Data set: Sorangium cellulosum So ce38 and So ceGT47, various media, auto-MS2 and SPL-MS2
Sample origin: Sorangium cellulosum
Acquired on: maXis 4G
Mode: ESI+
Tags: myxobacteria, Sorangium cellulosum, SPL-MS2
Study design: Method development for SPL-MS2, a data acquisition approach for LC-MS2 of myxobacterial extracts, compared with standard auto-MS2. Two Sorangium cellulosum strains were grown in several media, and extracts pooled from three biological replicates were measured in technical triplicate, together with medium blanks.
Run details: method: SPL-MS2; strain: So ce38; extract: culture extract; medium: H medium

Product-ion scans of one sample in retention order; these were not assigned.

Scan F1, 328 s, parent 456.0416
185.1658  7 | 199.1802  68 | 200.1841  9 | 213.1598  4 | 226.1195  4 | 227.1748  100 | 228.1794  21 | 229.1543  33 | 230.1562  8 | 231.1684  13 | 340.2599  8 | 429.7254  4 | 442.2435  4 | 443.2221  5

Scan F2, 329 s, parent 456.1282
185.1640  5 | 199.1803  94 | 200.1823  8 | 213.1611  4 | 227.1746  100 | 228.1779  14 | 229.1551  38 | 229.1837  5 | 230.1566  5 | 231.1689  23 | 232.1716  3 | 273.1086  3 | 326.2407  5 | 340.2580  7 | 402.7346  4 | 404.2533  3 | 405.2437  3 | 410.7005  3

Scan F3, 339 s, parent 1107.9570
259.0815  8 | 295.1017  7 | 321.0764  6 | 339.0902  8 | 381.3147  10 | 403.3362  6 | 409.3425  7 | 421.3456  49 | 422.3473  15 | 423.3556  7 | 439.3557  100 | 440.3590  25 | 441.3634  8 | 457.3664  40 | 458.3682  15 | 571.3960  10 | 572.3994  6 | 597.3768  6 | 615.3837  7 | 633.3964  6 | 753.1087  6 | 753.6056  6

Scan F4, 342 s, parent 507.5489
217.1328  72 | 218.1363  15 | 219.1383  6 | 227.1082  6 | 245.1276  100 | 246.1295  20 | 247.1318  5 | 263.1380  41 | 264.1421  8 | 303.1530  7 | 360.1938  18 | 361.1893  8 | 392.1950  22 | 393.1945  7 | 402.2224  5 | 410.2079  5 | 429.2434  5 | 451.7684  6 | 496.2173  5 | 496.8794  7 | 497.5473  7

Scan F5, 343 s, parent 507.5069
197.1270  3 | 201.1359  4 | 215.1390  4 | 217.1324  63 | 218.1350  20 | 229.1585  4 | 245.1277  100 | 246.1315  15 | 263.1384  30 | 360.1909  21 | 361.1915  8 | 374.1794  8 | 392.1955  24 | 393.1991  16 | 408.2153  3 | 410.2022  4 | 440.2481  4 | 496.2169  6 | 501.5498  9 | 501.8813  12 | 502.2112  20 | 502.5475  4

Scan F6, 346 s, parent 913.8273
321.0825  6 | 327.2016  18 | 328.2260  7 | 355.1974  49 | 356.2001  8 | 426.2326  16 | 426.2672  7 | 439.3549  17 | 525.3038  7 | 539.3171  25 | 540.3195  7 | 610.3915  7 | 612.3128  7 | 630.3226  100 | 631.3256  32 | 632.3231  12 | 638.3856  29 | 639.3853  19 | 681.4357  6 | 709.4202  30 | 710.4235  11 | 729.3943  12

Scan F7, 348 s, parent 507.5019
217.1325  80 | 218.1362  10 | 227.1012  4 | 245.1279  100 | 246.1313  15 | 263.1389  29 | 264.1432  3 | 265.1411  3 | 295.7927  3 | 330.1788  5 | 360.1899  24 | 361.1930  5 | 364.1996  3 | 392.1954  23 | 393.1980  6 | 410.2060  6 | 489.2489  5 | 500.8849  4 | 501.8862  5 | 502.2231  5 | 502.5488  3 | 502.8838  4

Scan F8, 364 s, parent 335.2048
277.6390  100

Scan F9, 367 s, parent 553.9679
176.1064  26 | 187.1430  17 | 215.1392  17 | 221.1279  63 | 222.1311  15 | 227.1133  100 | 228.1159  16 | 231.1123  51 | 232.1150  12 | 243.1335  55 | 249.0983  12 | 249.1221  47 | 261.1579  13 | 267.1082  18 | 277.1176  21 | 338.1442  28 | 356.1555  27 | 390.2010  40 | 391.2039  12 | 469.2386  29 | 491.2479  17 | 499.2640  11

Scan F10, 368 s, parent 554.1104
176.1064  28 | 187.1445  19 | 215.1396  28 | 221.1279  77 | 227.1134  100 | 231.1120  39 | 233.1639  15 | 243.1333  45 | 249.0973  18 | 249.1234  54 | 267.1071  27 | 277.1172  38 | 338.1452  32 | 344.1886  17 | 356.1549  53 | 390.2014  33 | 469.2378  39 | 506.2199  54 | 506.5532  48 | 506.8874  53 | 507.2206  30 | 507.5528  25

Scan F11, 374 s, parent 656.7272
187.1425  14 | 215.1380  37 | 221.1281  41 | 231.1125  90 | 232.1145  18 | 243.1327  100 | 244.1356  15 | 249.1230  80 | 277.1168  74 | 278.1205  15 | 295.1275  33 | 344.1952  95 | 345.1985  23 | 362.2062  19 | 408.2123  35 | 463.2544  22 | 473.2350  13 | 491.2488  45 | 506.8910  14 | 507.2289  11 | 507.5589  18 | 509.2599  14

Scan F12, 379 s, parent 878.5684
293.0964  40 | 311.1066  12 | 317.0775  24 | 335.0870  58 | 336.0902  17 | 374.0978  49 | 375.1030  8 | 392.1086  100 | 393.1113  25 | 394.1021  9 | 479.1359  8 | 497.1515  23 | 514.3032  8 | 606.1646  8 | 648.1776  9 | 666.1874  34 | 667.1912  20 | 668.1827  10 | 684.1983  97 | 685.2029  32 | 686.1982  16 | 702.2089  17

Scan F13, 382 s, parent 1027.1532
227.1768  13 | 276.1337  7 | 298.2130  26 | 299.2137  9 | 327.2026  6 | 355.1949  14 | 369.2841  8 | 397.2796  18 | 426.2318  22 | 525.3027  9 | 630.3214  100 | 631.3254  39 | 632.3288  6 | 638.3790  6 | 652.3977  13 | 703.3747  8 | 704.3814  6 | 729.3867  12 | 751.4647  19 | 752.4767  10 | 822.5076  17 | 824.5175  8

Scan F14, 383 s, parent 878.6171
293.0980  31 | 311.1087  25 | 317.0773  58 | 335.0877  66 | 336.0906  20 | 374.0978  56 | 375.0998  13 | 392.1086  90 | 393.1107  25 | 394.1059  10 | 479.1392  15 | 497.1497  19 | 605.1684  9 | 648.1798  16 | 666.1876  52 | 667.1900  20 | 668.1849  8 | 684.1976  100 | 685.2006  48 | 686.1978  17 | 687.1956  7 | 702.2045  11

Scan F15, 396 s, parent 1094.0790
239.0912  40 | 245.1015  17 | 253.1051  27 | 257.1005  41 | 271.1164  100 | 272.1199  16 | 275.1110  15 | 289.1275  30 | 293.1223  28 | 307.1375  67 | 307.1718  20 | 321.1535  99 | 321.1884  12 | 322.1572  14 | 381.1519  12 | 385.1484  11 | 399.1613  16 | 417.1699  11 | 431.1902  13 | 435.1838  11 | 453.1951  31 | 467.2106  12

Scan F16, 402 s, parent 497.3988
299.0671  3 | 317.0766  100 | 318.0803  22 | 319.0746  7 | 320.0715  4 | 335.0869  73 | 336.0898  16 | 337.0841  8 | 338.0941  2 | 346.1040  18 | 374.0976  15 | 375.0989  3 | 392.1096  4 | 393.1140  3

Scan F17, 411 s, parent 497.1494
237.2191  5 | 281.1468  4 | 311.2575  5 | 317.0762  100 | 318.0778  23 | 319.0733  9 | 333.0719  34 | 334.0756  12 | 335.0871  29 | 337.0825  6 | 346.1024  8 | 374.0989  12 | 375.0984  7 | 452.7531  5 | 497.1484  6

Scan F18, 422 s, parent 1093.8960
239.0899  38 | 245.1019  15 | 253.1059  41 | 253.1407  13 | 257.1014  33 | 271.1179  88 | 272.1200  15 | 275.1102  11 | 289.1285  28 | 293.1229  36 | 307.1383  74 | 307.1740  13 | 321.1524  100 | 321.1888  20 | 322.1576  18 | 431.1896  13 | 453.1943  25 | 454.1976  12 | 467.2075  18 | 671.3293  11 | 848.8439  11 | 1027.0240  14

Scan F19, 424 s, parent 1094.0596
239.0909  38 | 253.1072  44 | 257.1017  34 | 271.1171  97 | 272.1183  25 | 275.1103  17 | 289.1287  31 | 293.1211  29 | 307.1379  33 | 307.1752  13 | 321.1527  100 | 321.1899  17 | 322.1564  20 | 385.1505  12 | 399.1627  21 | 417.1727  14 | 423.3595  39 | 431.1909  13 | 449.2010  13 | 453.1941  30 | 454.1950  13 | 849.2474  13

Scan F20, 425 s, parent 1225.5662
239.0922  13 | 245.1014  6 | 253.1067  14 | 257.1006  13 | 271.1162  35 | 285.1369  6 | 289.1266  17 | 293.1217  10 | 307.1377  25 | 321.1530  30 | 321.1928  5 | 322.1562  13 | 389.1378  6 | 425.1646  5 | 431.1900  11 | 439.1787  11 | 453.1943  5 | 454.1915  8 | 467.2112  8 | 1221.9926  100 | 1222.9963  39 | 1224.0015  10

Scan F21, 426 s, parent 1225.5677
239.0898  12 | 245.1008  6 | 253.1092  8 | 257.1016  5 | 271.1154  17 | 289.1292  8 | 307.1398  14 | 321.1536  9 | 321.1905  7 | 322.1557  4 | 431.1860  5 | 439.1779  9 | 642.3270  6 | 992.5101  6 | 1127.1135  4 | 1221.9910  100 | 1222.9945  45 | 1224.0048  10

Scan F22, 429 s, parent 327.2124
208.9843  8 | 209.9906  6 | 222.9978  4 | 224.0036  3 | 234.9943  4 | 237.0146  4 | 249.0137  4 | 250.0225  3 | 273.0515  6 | 291.0614  100 | 292.0637  20 | 293.0576  11 | 309.0726  14 | 310.0750  3 | 311.0665  3 | 327.2120  5

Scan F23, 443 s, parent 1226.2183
161.0806  9 | 239.0890  12 | 253.1059  33 | 257.1021  26 | 271.1173  75 | 272.1186  14 | 275.1121  10 | 289.1289  30 | 293.1219  14 | 307.1371  53 | 321.1527  56 | 321.1893  21 | 403.1613  9 | 417.1742  20 | 431.1891  23 | 439.1784  29 | 453.1947  24 | 467.2096  25 | 577.2450  9 | 1221.9918  100 | 1222.9954  37 | 1224.0012  14

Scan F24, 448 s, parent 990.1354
171.1376  100 | 172.1417  8 | 189.1483  49 | 190.1526  9 | 239.0901  13 | 246.1032  5 | 253.1058  32 | 254.1108  7 | 257.1013  23 | 271.1168  67 | 272.1204  15 | 275.1120  6 | 281.1749  29 | 289.1270  20 | 290.1329  7 | 307.1374  38 | 308.1424  6 | 321.1553  6 | 335.2048  20 | 349.2204  44 | 350.2255  10 | 453.1927  5

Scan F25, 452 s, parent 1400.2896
253.1057  8 | 257.1017  6 | 271.1164  27 | 289.1286  9 | 303.1426  7 | 307.1380  28 | 321.1536  100 | 321.1890  24 | 322.1567  12 | 322.1933  6 | 431.1903  14 | 439.1793  16 | 453.1929  5 | 467.2097  15 | 481.2271  9 | 481.2622  11 | 599.2492  6 | 627.2832  8 | 641.2983  5 | 641.3321  7 | 1267.6155  11 | 1268.6229  9

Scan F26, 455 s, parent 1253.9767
171.1377  14 | 189.1487  14 | 239.0911  21 | 243.0867  13 | 253.1060  24 | 257.1009  24 | 271.1168  58 | 272.1200  13 | 275.1121  15 | 289.1274  24 | 293.1223  27 | 307.1381  49 | 321.1532  100 | 322.1583  15 | 335.2059  24 | 349.2219  13 | 403.1581  9 | 417.1746  12 | 431.1894  16 | 439.1796  36 | 453.1955  34 | 467.2119  20

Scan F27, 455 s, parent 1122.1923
171.1374  28 | 189.1485  15 | 239.0912  28 | 245.1005  10 | 253.1067  23 | 257.1012  37 | 271.1170  96 | 272.1197  21 | 275.1120  16 | 281.1742  11 | 289.1274  40 | 293.1222  22 | 307.1375  57 | 321.1538  100 | 322.1570  15 | 335.2054  25 | 349.2220  15 | 381.1547  12 | 399.1635  13 | 431.1900  17 | 453.1946  28 | 454.1997  12

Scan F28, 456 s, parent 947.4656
161.0816  8 | 161.1171  12 | 193.0869  6 | 209.0813  8 | 239.0925  10 | 245.1016  16 | 253.1070  33 | 257.1011  20 | 271.1167  84 | 272.1200  16 | 289.1278  20 | 303.1429  10 | 307.1375  32 | 321.1537  100 | 321.1895  22 | 322.1571  22 | 322.1922  6 | 399.1640  11 | 413.1783  7 | 431.1886  10 | 453.1965  8 | 467.2081  9

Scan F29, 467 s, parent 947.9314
193.0880  10 | 253.1057  24 | 271.1171  47 | 272.1234  18 | 289.1275  30 | 293.1198  8 | 304.1458  8 | 307.1382  27 | 308.1400  14 | 321.1531  100 | 321.1901  51 | 322.1561  23 | 413.1785  8 | 431.1896  15 | 432.1935  8 | 439.1819  21 | 467.2108  11 | 467.2445  10 | 481.2292  18 | 481.2629  7 | 577.2473  7 | 627.2813  11

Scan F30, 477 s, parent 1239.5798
171.1378  21 | 239.0915  44 | 243.0853  12 | 253.1067  57 | 257.1010  57 | 271.1171  100 | 272.1214  16 | 275.1111  27 | 289.1277  29 | 293.1233  45 | 307.1379  62 | 321.1527  22 | 349.2207  28 | 381.1527  19 | 385.1468  19 | 403.1588  14 | 417.1734  25 | 425.1639  13 | 439.1782  32 | 440.1816  14 | 453.1953  62 | 454.1992  14

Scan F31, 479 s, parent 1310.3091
171.1375  21 | 189.1484  22 | 239.0913  15 | 253.1071  41 | 257.1006  24 | 271.1172  100 | 272.1205  14 | 281.1742  15 | 289.1272  17 | 293.1215  18 | 307.1380  73 | 321.1536  35 | 335.2056  38 | 349.2209  56 | 350.2242  12 | 381.1538  12 | 417.1741  29 | 431.1904  26 | 453.1951  60 | 454.1974  15 | 467.2114  20 | 495.2784  18

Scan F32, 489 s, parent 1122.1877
171.1376  10 | 189.1489  8 | 239.0904  12 | 245.1024  7 | 253.1071  21 | 257.1015  18 | 271.1171  58 | 272.1209  9 | 289.1273  33 | 293.1211  11 | 307.1378  40 | 308.1422  8 | 321.1539  100 | 321.1896  17 | 322.1568  22 | 335.2037  7 | 349.2191  8 | 399.1616  8 | 431.1898  20 | 453.1943  14 | 467.2104  10 | 481.2247  6

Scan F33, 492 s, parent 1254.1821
239.0919  8 | 243.0851  6 | 253.1066  10 | 257.1011  11 | 271.1170  38 | 275.1123  9 | 289.1276  11 | 293.1223  12 | 303.1422  6 | 307.1377  24 | 321.1534  100 | 321.1898  28 | 322.1559  18 | 335.2050  6 | 349.2209  16 | 399.1637  6 | 417.1734  8 | 431.1891  9 | 439.1813  11 | 453.1954  22 | 467.2098  11 | 481.2273  6

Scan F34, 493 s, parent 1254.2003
161.1169  11 | 239.0919  8 | 253.1067  12 | 257.1008  11 | 271.1174  47 | 275.1121  9 | 289.1272  9 | 293.1220  11 | 307.1383  14 | 321.1538  100 | 321.1885  29 | 322.1566  20 | 322.1935  12 | 417.1736  9 | 431.1878  10 | 439.1785  9 | 453.1961  13 | 467.2109  9 | 481.2245  11 | 869.3860  9 | 1121.5591  27 | 1122.5601  18

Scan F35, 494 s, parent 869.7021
210.0878  16 | 230.1294  11 | 258.1243  13 | 396.1651  16 | 454.1956  13 | 456.2077  12 | 474.2190  10 | 576.2389  13 | 594.2523  46 | 595.2571  11 | 612.2634  26 | 665.2917  18 | 683.2957  13 | 713.3270  16 | 731.3369  56 | 732.3392  26 | 733.3401  10 | 833.3578  21 | 834.3602  13 | 851.3701  100 | 852.3741  49 | 853.3743  21

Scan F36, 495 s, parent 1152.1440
161.0813  12 | 171.1377  44 | 189.1481  17 | 253.1056  10 | 269.1017  10 | 271.1164  36 | 272.1205  10 | 281.1736  10 | 289.1265  19 | 307.1389  10 | 321.1541  100 | 322.1563  16 | 323.1329  72 | 323.1590  8 | 324.1363  9 | 337.1471  18 | 349.2208  37 | 483.2046  18 | 851.3694  10 | 852.3658  8 | 869.3812  14 | 870.3853  9

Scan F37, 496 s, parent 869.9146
210.0867  22 | 258.1235  16 | 321.1536  30 | 323.1337  15 | 349.2212  14 | 417.1934  12 | 454.1956  16 | 456.2102  13 | 474.2238  15 | 576.2401  15 | 594.2546  27 | 595.2563  17 | 612.2633  23 | 665.2900  18 | 666.2910  12 | 731.3375  64 | 732.3364  26 | 833.3629  21 | 834.3588  13 | 851.3710  100 | 852.3727  68 | 853.3752  21

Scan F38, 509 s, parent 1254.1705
171.1375  14 | 239.0914  13 | 243.0856  12 | 253.1066  52 | 257.1014  27 | 271.1172  100 | 272.1213  18 | 289.1276  32 | 293.1227  18 | 307.1382  90 | 308.1418  16 | 321.1535  76 | 322.1572  11 | 335.2047  15 | 349.2212  39 | 381.1530  12 | 399.1639  14 | 417.1745  21 | 431.1902  34 | 439.1799  46 | 453.1946  38 | 467.2104  30

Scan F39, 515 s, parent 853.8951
247.1101  6 | 258.1226  15 | 315.1442  7 | 403.1651  9 | 416.1911  10 | 420.1918  6 | 433.2177  8 | 438.2008  9 | 521.2365  7 | 560.2477  18 | 578.2597  36 | 579.2609  12 | 596.2706  15 | 649.2987  13 | 667.3072  6 | 715.3417  8 | 764.3364  7 | 817.3646  18 | 818.3687  8 | 835.3757  100 | 836.3778  49 | 837.3797  14

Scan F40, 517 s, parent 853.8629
210.0862  8 | 247.1124  8 | 258.1230  12 | 403.1594  7 | 420.1906  12 | 433.2190  7 | 438.1987  8 | 521.2339  12 | 539.2510  7 | 560.2465  20 | 578.2589  30 | 579.2620  13 | 596.2688  15 | 667.3065  7 | 715.3414  10 | 716.3492  7 | 764.3401  7 | 817.3649  15 | 818.3622  7 | 835.3757  100 | 836.3775  52 | 837.3806  18

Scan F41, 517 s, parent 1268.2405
245.0999  6 | 253.1067  10 | 257.1015  7 | 271.1170  43 | 289.1291  11 | 307.1379  23 | 308.1393  7 | 321.1536  100 | 321.1893  17 | 322.1561  20 | 335.2054  6 | 349.2187  14 | 417.1761  7 | 431.1873  13 | 439.1778  10 | 449.2030  8 | 467.2111  14 | 467.2425  8 | 835.3747  13 | 836.3693  11 | 853.3871  20 | 854.3950  17

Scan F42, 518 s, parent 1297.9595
171.1379  11 | 189.1488  12 | 239.0902  5 | 253.1067  13 | 257.1011  6 | 271.1170  43 | 272.1204  7 | 281.1743  8 | 289.1274  12 | 303.1437  5 | 307.1381  24 | 321.1539  100 | 322.1572  20 | 349.2207  36 | 350.2247  10 | 365.2155  6 | 431.1894  13 | 432.1924  5 | 467.2095  12 | 481.2261  8 | 509.2939  6 | 627.2838  6

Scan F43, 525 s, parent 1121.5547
171.1381  17 | 189.1486  19 | 239.0907  28 | 253.1066  54 | 257.1024  33 | 271.1170  100 | 272.1209  18 | 275.1108  13 | 281.1738  10 | 289.1275  25 | 293.1228  19 | 307.1379  69 | 308.1404  16 | 321.1536  48 | 335.2043  10 | 349.2204  30 | 381.1520  11 | 399.1645  14 | 417.1733  12 | 431.1881  21 | 453.1953  24 | 467.2094  16

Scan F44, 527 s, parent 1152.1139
161.0812  9 | 171.1376  25 | 189.1484  20 | 253.1060  28 | 257.1017  12 | 269.1009  10 | 271.1170  70 | 272.1201  11 | 281.1750  12 | 287.1115  20 | 289.1271  25 | 307.1377  38 | 321.1540  100 | 322.1561  20 | 323.1303  10 | 335.2038  13 | 337.1486  60 | 338.1519  10 | 349.2206  42 | 431.1901  10 | 447.1825  9 | 467.2101  9

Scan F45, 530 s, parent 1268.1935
171.1380  11 | 189.1481  8 | 253.1064  12 | 257.1010  7 | 271.1172  32 | 272.1205  5 | 275.1115  7 | 281.1740  4 | 289.1273  10 | 293.1225  6 | 307.1379  23 | 321.1541  100 | 322.1569  14 | 335.2053  5 | 349.2216  31 | 350.2243  7 | 431.1900  9 | 439.1799  25 | 440.1826  5 | 467.2106  10 | 481.2251  5 | 509.2931  5

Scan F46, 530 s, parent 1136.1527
161.0809  4 | 171.1379  20 | 189.1484  16 | 239.0907  4 | 245.1012  6 | 253.1066  15 | 257.1013  7 | 271.1173  46 | 272.1205  7 | 281.1747  7 | 289.1277  15 | 303.1431  5 | 307.1383  21 | 308.1412  3 | 321.1544  100 | 322.1575  14 | 335.2057  4 | 349.2216  31 | 350.2243  5 | 431.1898  9 | 467.2113  8 | 481.2260  4

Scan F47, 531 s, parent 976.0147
161.0817  6 | 171.1382  23 | 189.1478  21 | 239.0908  13 | 245.1000  9 | 253.1059  29 | 257.1011  8 | 258.1030  7 | 271.1175  65 | 272.1210  15 | 281.1744  18 | 289.1284  30 | 303.1436  11 | 307.1368  23 | 321.1534  100 | 322.1556  10 | 349.2201  33 | 350.2290  6 | 413.1806  8 | 417.1710  6 | 431.1893  12 | 467.2097  9

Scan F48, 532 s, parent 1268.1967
171.1379  9 | 189.1484  9 | 243.0862  4 | 253.1066  12 | 257.1017  8 | 271.1174  34 | 272.1205  5 | 275.1118  6 | 281.1739  4 | 289.1275  11 | 293.1224  5 | 303.1426  5 | 307.1382  23 | 321.1544  100 | 322.1573  15 | 349.2218  31 | 350.2249  7 | 431.1896  11 | 439.1803  21 | 440.1826  5 | 467.2107  10 | 481.2262  5

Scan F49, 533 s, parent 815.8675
171.1375  33 | 189.1494  11 | 239.0907  12 | 245.1008  10 | 253.1060  31 | 257.1010  21 | 271.1167  85 | 272.1203  10 | 281.1739  10 | 289.1275  26 | 307.1386  28 | 321.1532  100 | 322.1569  16 | 349.2214  45 | 350.2249  14 | 431.1887  18 | 432.1928  10 | 439.1818  33 | 440.1820  11 | 467.2113  17 | 509.2935  10 | 599.2535  13

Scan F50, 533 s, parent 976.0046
161.0808  10 | 171.1379  46 | 172.1408  8 | 189.1479  25 | 239.0916  9 | 245.1015  13 | 253.1068  28 | 257.1011  15 | 271.1169  88 | 272.1203  15 | 281.1741  12 | 285.1325  6 | 289.1277  26 | 290.1298  7 | 303.1422  6 | 307.1379  34 | 308.1418  6 | 321.1538  100 | 322.1567  16 | 349.2212  23 | 350.2245  6 | 431.1891  9

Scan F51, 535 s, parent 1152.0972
171.1377  30 | 189.1497  16 | 239.0912  18 | 253.1073  44 | 257.1009  19 | 271.1173  100 | 272.1223  19 | 281.1738  19 | 287.1128  17 | 289.1279  49 | 290.1290  13 | 307.1379  53 | 321.1528  96 | 322.1565  18 | 323.1329  18 | 335.2043  19 | 337.1476  69 | 338.1517  14 | 349.2215  38 | 431.1917  18 | 432.1921  16 | 467.2115  27

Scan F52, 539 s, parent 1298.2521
171.1370  17 | 189.1490  9 | 257.1015  9 | 271.1174  21 | 275.1116  8 | 281.1724  7 | 293.1219  9 | 307.1367  13 | 321.1534  100 | 322.1566  22 | 337.1481  50 | 338.1528  11 | 349.2212  30 | 350.2253  7 | 429.1703  7 | 431.1865  7 | 453.1960  13 | 497.2211  12 | 657.2971  7 | 1165.5842  8 | 1281.6370  19 | 1282.6378  14

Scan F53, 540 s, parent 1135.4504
171.1379  31 | 187.1315  9 | 189.1476  14 | 225.1118  7 | 239.0921  8 | 245.1038  8 | 253.1077  11 | 271.1169  47 | 289.1274  11 | 303.1438  7 | 307.1389  35 | 321.1530  100 | 322.1571  15 | 323.1584  8 | 337.1491  10 | 347.2067  13 | 349.2210  21 | 350.2265  8 | 431.1897  8 | 449.1976  7 | 467.2151  12 | 481.2289  10

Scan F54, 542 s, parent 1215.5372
241.0469  100 | 253.1080  31 | 271.1193  25 | 307.1406  15 | 321.1531  38 | 322.1490  16 | 349.2191  16 | 351.0839  25 | 401.1179  26 | 511.1588  16 | 660.6257  16 | 671.2353  16 | 815.4186  17 | 961.4853  44 | 975.5013  32 | 1121.5669  22 | 1135.5782  63 | 1136.5806  47 | 1137.5800  34 | 1138.5117  16 | 1165.5857  26 | 1215.5386  24

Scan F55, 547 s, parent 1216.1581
241.0463  48 | 253.1071  38 | 271.1176  100 | 285.1334  13 | 321.1531  43 | 349.2223  22 | 351.0841  30 | 381.1518  28 | 382.1547  15 | 399.1617  14 | 401.1206  38 | 431.1889  21 | 511.1540  70 | 512.1622  16 | 561.1880  13 | 671.2292  36 | 975.5051  13 | 1121.5594  17 | 1122.5651  20 | 1123.5612  15 | 1168.5486  14 | 1169.0560  19

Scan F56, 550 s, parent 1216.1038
241.0481  18 | 253.1061  55 | 271.1170  95 | 272.1209  23 | 289.1305  23 | 307.1385  41 | 321.1530  100 | 349.2225  55 | 350.2245  17 | 351.0812  24 | 381.1532  21 | 382.1573  25 | 399.1640  26 | 401.1182  27 | 417.1719  21 | 431.1904  24 | 449.2016  16 | 453.1957  31 | 467.2099  38 | 468.2113  27 | 511.1555  43 | 512.1597  17

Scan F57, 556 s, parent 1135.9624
161.0815  5 | 171.1381  21 | 189.1489  9 | 239.0918  5 | 245.1018  5 | 253.1073  17 | 257.0994  9 | 271.1173  47 | 272.1203  10 | 281.1723  6 | 289.1277  16 | 303.1436  6 | 307.1385  20 | 321.1537  100 | 322.1567  16 | 335.2065  4 | 349.2211  27 | 350.2242  6 | 399.1625  5 | 417.1745  4 | 431.1899  8 | 467.2101  7

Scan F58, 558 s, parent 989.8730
161.0808  11 | 171.1385  37 | 172.1422  4 | 189.1480  18 | 225.1112  5 | 227.0907  6 | 253.1040  10 | 271.1165  26 | 281.1732  5 | 282.1772  4 | 283.1801  5 | 285.1313  4 | 289.1281  12 | 303.1445  8 | 321.1538  100 | 322.1571  14 | 323.1586  4 | 331.2094  5 | 349.2212  20 | 350.2249  7 | 431.1902  4 | 441.2462  5

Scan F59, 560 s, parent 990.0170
161.0816  7 | 171.1387  39 | 172.1431  5 | 189.1488  23 | 203.0933  3 | 207.1020  4 | 217.1064  4 | 239.0913  3 | 253.1054  6 | 271.1168  25 | 281.1728  11 | 282.1745  4 | 285.1306  6 | 289.1291  9 | 303.1430  8 | 321.1535  100 | 322.1572  16 | 323.1574  5 | 331.2126  3 | 349.2205  17 | 431.1883  4 | 481.2305  4

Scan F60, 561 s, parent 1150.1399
161.0808  4 | 171.1376  21 | 172.1413  3 | 189.1485  12 | 217.1076  2 | 253.1058  4 | 271.1169  23 | 272.1205  5 | 281.1742  7 | 285.1315  2 | 289.1267  5 | 303.1439  5 | 321.1541  100 | 322.1572  20 | 323.1581  4 | 349.2217  28 | 350.2251  7 | 413.1790  3 | 431.1895  3 | 463.2144  3 | 481.2262  6 | 509.2949  4

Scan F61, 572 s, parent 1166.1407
171.1380  25 | 189.1483  13 | 217.1063  4 | 253.1053  5 | 259.1172  3 | 269.1028  4 | 271.1166  16 | 281.1740  7 | 289.1279  6 | 301.1269  4 | 303.1414  5 | 321.1537  100 | 322.1568  15 | 323.1587  3 | 337.1479  43 | 338.1518  5 | 349.2209  29 | 350.2249  6 | 447.1867  5 | 461.1984  7 | 481.2235  5 | 497.2215  6

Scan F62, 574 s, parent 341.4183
156.0808  6 | 158.0602  8 | 172.0765  5 | 182.0973  5 | 196.1108  6 | 198.0913  4 | 200.0705  17 | 201.0711  3 | 202.0857  7 | 208.1138  3 | 217.0977  15 | 222.0914  3 | 236.1435  4 | 240.1008  5 | 264.1753  4 | 266.1883  4 | 268.2050  13 | 282.1847  9 | 295.2167  5 | 306.1824  4 | 324.1949  100 | 325.1983  19

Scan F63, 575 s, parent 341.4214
156.0811  3 | 158.0598  9 | 182.0614  3 | 182.0958  4 | 184.1110  4 | 196.1109  6 | 200.0704  13 | 202.0860  4 | 210.1279  4 | 217.0966  11 | 222.0910  3 | 264.1755  4 | 266.1887  4 | 268.2064  13 | 269.2089  5 | 280.2068  5 | 282.1835  8 | 295.2161  4 | 306.1848  3 | 324.1952  100 | 325.1975  24 | 326.1994  3
